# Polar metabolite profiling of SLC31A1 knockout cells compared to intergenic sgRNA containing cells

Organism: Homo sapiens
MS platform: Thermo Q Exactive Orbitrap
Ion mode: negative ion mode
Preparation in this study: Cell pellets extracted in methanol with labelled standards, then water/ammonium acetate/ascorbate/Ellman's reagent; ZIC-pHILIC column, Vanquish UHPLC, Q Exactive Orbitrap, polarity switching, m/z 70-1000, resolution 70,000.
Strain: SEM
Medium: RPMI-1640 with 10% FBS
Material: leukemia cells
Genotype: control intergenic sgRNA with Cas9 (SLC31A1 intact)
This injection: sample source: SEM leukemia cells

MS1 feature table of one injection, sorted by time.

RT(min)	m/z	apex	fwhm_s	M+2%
0.44	138.020	5.6e5	15	-
0.62	245.971	2.1e6	65	-
0.78	154.981	1.7e5	88	-
1.11	195.906	4.4e5	79	-
1.17	138.020	6.0e5	13	-
1.29	166.054	1.5e6	74	-
1.29	138.020	5.9e5	11	-
1.39	172.958	7.4e5	54	-
1.51	834.533	1.3e6	12	-
1.51	836.551	1.2e6	12	28
1.51	911.570	4.9e5	10	-
1.51	865.509	4.8e5	9	-
1.51	812.549	4.4e5	14	-
1.51	810.534	3.7e5	12	-
1.51	909.555	3.2e5	14	-
1.51	98.398	2.9e5	12	-
1.51	819.523	2.5e5	9	-
1.51	933.539	2.0e5	10	-
1.53	883.540	1.1e6	10	-
1.53	747.521	7.9e5	12	-
1.53	748.533	7.5e5	17	-
1.53	534.302	6.3e5	12	-
1.53	861.556	5.4e5	14	-
1.53	786.535	5.1e5	13	-
1.53	775.556	4.3e5	14	-
1.53	456.274	3.7e5	10	-
1.53	791.549	3.0e5	16	-
1.53	857.525	2.1e5	13	-
1.53	162.982	1.7e5	8	-
1.53	87.619	1.7e5	10	-
1.55	484.305	2.0e6	10	4
1.55	284.260	1.8e6	9	-
1.55	760.519	5.1e5	16	37
1.55	72.703	2.5e5	8	-
1.55	254.249	2.1e5	6	-
1.55	945.362	2.0e5	8	-
1.55	668.284	1.8e5	9	-
1.57	312.291	2.2e6	9	-
1.57	626.274	1.0e6	9	-
1.57	328.286	1.0e6	7	-
